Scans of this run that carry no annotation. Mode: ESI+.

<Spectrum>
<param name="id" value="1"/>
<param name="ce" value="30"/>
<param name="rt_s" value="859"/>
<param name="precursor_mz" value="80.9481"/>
<Mz>54.034 54.897 65.994 80.948</Mz>
<rel_int>0.37 0.17 0.17 1.00</rel_int>
</Spectrum>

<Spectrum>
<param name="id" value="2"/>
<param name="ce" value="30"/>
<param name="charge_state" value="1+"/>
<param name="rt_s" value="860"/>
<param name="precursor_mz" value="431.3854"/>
<Mz>49.999 81.070 83.086 93.070 95.086 95.950 228.197</Mz>
<rel_int>0.64 0.94 0.70 0.77 1.00 0.71 0.96</rel_int>
</Spectrum>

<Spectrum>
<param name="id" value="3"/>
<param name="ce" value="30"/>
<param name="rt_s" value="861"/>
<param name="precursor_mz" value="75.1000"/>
<Mz>51.756 64.868 65.685 75.100</Mz>
<rel_int>0.01 0.01 0.01 1.00</rel_int>
</Spectrum>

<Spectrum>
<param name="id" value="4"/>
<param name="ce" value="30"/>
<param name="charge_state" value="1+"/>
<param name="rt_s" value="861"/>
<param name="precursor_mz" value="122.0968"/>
<Mz>79.054 122.097</Mz>
<rel_int>0.01 1.00</rel_int>
</Spectrum>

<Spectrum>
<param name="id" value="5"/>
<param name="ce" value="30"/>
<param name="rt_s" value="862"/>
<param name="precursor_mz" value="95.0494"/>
<Mz>67.054 95.049</Mz>
<rel_int>0.12 1.00</rel_int>
</Spectrum>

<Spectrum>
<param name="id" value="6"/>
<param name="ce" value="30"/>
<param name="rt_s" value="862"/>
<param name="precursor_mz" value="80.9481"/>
<Mz>54.034 62.039 79.055 80.948</Mz>
<rel_int>0.75 0.17 0.25 1.00</rel_int>
</Spectrum>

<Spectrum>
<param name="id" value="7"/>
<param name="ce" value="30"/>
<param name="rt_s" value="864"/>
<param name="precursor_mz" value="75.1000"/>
<Mz>72.733 75.100</Mz>
<rel_int>0.01 1.00</rel_int>
</Spectrum>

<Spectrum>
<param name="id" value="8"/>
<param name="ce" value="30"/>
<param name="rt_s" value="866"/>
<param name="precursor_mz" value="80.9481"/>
<Mz>54.034 80.948</Mz>
<rel_int>0.54 1.00</rel_int>
</Spectrum>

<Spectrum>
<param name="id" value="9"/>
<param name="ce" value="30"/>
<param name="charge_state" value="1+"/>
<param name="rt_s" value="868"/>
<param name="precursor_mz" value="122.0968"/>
<Mz>79.054 122.097</Mz>
<rel_int>0.01 1.00</rel_int>
</Spectrum>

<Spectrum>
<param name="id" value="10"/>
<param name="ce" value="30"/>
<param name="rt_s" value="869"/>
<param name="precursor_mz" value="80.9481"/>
<Mz>54.034 79.054 80.948</Mz>
<rel_int>0.29 0.27 1.00</rel_int>
</Spectrum>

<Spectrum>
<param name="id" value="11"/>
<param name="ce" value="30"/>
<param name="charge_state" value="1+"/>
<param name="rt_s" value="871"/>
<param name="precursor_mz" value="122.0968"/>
<Mz>79.055 122.097</Mz>
<rel_int>0.01 1.00</rel_int>
</Spectrum>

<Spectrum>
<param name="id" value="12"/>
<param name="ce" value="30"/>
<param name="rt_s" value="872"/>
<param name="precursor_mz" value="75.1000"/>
<Mz>66.901 75.100</Mz>
<rel_int>0.01 1.00</rel_int>
</Spectrum>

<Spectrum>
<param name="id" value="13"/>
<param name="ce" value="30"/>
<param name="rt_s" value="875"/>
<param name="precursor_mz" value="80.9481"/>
<Mz>54.034 78.961 79.054 80.948</Mz>
<rel_int>0.53 0.43 0.56 1.00</rel_int>
</Spectrum>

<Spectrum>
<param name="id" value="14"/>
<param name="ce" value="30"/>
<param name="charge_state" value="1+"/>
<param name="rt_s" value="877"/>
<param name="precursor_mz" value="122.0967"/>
<Mz>79.054 122.097</Mz>
<rel_int>0.01 1.00</rel_int>
</Spectrum>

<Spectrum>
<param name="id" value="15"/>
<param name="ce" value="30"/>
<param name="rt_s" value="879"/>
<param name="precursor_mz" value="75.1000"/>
<Mz>73.766 75.100</Mz>
<rel_int>0.01 1.00</rel_int>
</Spectrum>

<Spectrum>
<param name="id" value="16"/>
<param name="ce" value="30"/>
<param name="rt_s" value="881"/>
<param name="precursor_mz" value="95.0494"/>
<Mz>67.054 95.049</Mz>
<rel_int>0.21 1.00</rel_int>
</Spectrum>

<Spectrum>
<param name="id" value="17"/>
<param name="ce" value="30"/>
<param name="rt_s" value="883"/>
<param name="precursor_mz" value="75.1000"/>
<Mz>66.706 73.118 75.100</Mz>
<rel_int>0.01 0.01 1.00</rel_int>
</Spectrum>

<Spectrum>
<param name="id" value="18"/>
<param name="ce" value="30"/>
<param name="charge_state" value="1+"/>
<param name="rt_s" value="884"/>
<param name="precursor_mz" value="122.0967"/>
<Mz>79.054 122.097</Mz>
<rel_int>0.01 1.00</rel_int>
</Spectrum>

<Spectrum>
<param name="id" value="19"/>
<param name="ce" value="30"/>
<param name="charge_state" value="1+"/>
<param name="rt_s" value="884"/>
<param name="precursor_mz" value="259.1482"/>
<Mz>53.118 62.682 62.776 66.276 71.585 87.524 98.872 128.590 129.683 199.551 256.499</Mz>
<rel_int>0.46 0.47 0.44 0.44 0.53 0.38 0.42 0.42 0.45 1.00 0.52</rel_int>
</Spectrum>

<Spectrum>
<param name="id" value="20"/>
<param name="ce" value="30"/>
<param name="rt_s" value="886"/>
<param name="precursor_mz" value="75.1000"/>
<Mz>52.565 56.301 57.053 75.100</Mz>
<rel_int>0.01 0.01 0.01 1.00</rel_int>
</Spectrum>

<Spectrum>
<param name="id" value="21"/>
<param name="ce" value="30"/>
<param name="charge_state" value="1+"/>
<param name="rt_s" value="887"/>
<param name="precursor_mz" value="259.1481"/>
<Mz>123.189 199.550</Mz>
<rel_int>0.46 1.00</rel_int>
</Spectrum>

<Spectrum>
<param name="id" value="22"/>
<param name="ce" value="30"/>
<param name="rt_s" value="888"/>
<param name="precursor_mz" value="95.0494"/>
<Mz>67.054 95.049</Mz>
<rel_int>0.18 1.00</rel_int>
</Spectrum>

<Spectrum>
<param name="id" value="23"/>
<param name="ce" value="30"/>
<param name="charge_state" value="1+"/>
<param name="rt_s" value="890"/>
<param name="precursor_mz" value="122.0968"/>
<Mz>79.055 122.097</Mz>
<rel_int>0.01 1.00</rel_int>
</Spectrum>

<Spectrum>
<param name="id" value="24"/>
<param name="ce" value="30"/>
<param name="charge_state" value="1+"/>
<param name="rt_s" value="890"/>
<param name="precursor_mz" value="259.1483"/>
<Mz>63.624 90.898 95.791 156.767 160.952 173.403 199.547 213.940</Mz>
<rel_int>0.50 0.51 0.53 0.51 0.56 0.56 1.00 0.52</rel_int>
</Spectrum>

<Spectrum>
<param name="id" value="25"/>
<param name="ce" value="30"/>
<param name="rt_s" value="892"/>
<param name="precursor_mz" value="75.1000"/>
<Mz>50.118 75.100</Mz>
<rel_int>0.01 1.00</rel_int>
</Spectrum>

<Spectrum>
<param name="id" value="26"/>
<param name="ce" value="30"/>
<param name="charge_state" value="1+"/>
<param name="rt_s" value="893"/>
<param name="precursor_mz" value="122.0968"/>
<Mz>79.054 122.097</Mz>
<rel_int>0.01 1.00</rel_int>
</Spectrum>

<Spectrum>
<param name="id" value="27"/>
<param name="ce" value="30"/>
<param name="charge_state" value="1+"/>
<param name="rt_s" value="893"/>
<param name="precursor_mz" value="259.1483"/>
<Mz>57.936 63.945 107.863 224.096</Mz>
<rel_int>0.91 0.93 1.00 0.99</rel_int>
</Spectrum>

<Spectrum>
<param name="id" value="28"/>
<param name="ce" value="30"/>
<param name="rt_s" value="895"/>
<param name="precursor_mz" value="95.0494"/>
<Mz>67.054 95.049</Mz>
<rel_int>0.60 1.00</rel_int>
</Spectrum>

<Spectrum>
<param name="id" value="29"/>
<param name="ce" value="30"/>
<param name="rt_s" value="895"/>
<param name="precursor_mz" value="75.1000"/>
<Mz>53.062 55.500 66.696 75.100</Mz>
<rel_int>0.01 0.02 0.02 1.00</rel_int>
</Spectrum>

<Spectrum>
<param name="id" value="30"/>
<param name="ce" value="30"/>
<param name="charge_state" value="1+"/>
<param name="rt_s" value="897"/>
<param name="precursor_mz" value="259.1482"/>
<Mz>51.749 54.480 68.102 79.311 148.292 200.629</Mz>
<rel_int>0.73 0.91 0.92 0.79 1.00 0.97</rel_int>
</Spectrum>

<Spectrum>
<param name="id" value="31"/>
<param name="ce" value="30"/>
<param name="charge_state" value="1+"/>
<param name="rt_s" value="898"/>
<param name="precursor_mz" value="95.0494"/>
<Mz>67.055 95.049</Mz>
<rel_int>0.33 1.00</rel_int>
</Spectrum>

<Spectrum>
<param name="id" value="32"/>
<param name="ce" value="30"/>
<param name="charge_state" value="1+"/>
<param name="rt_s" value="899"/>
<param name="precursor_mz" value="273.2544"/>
<Mz>51.710 105.581 121.487 138.060 197.637 228.197 255.355</Mz>
<rel_int>0.21 0.26 0.23 0.25 0.24 1.00 0.23</rel_int>
</Spectrum>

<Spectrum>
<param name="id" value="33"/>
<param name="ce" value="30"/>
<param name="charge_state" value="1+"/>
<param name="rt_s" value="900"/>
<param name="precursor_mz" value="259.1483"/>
<Mz>57.901 59.170 59.495 81.495 102.173 102.898 123.389 155.162 181.523 200.632 200.650</Mz>
<rel_int>0.58 0.55 0.52 0.60 0.60 0.61 0.65 0.61 0.66 1.00 0.75</rel_int>
</Spectrum>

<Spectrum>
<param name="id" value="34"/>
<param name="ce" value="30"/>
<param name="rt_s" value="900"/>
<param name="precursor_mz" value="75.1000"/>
<Mz>50.587 51.620 61.837 75.100</Mz>
<rel_int>0.02 0.02 0.02 1.00</rel_int>
</Spectrum>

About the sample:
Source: Homo sapiens
Acquired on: Thermo Q Exactive Plus Orbitrap
Time: time point 14
Method: HILIC, positive mode
Material: jejunum lumen supernatant
Sample: factor: Time point 14
Study: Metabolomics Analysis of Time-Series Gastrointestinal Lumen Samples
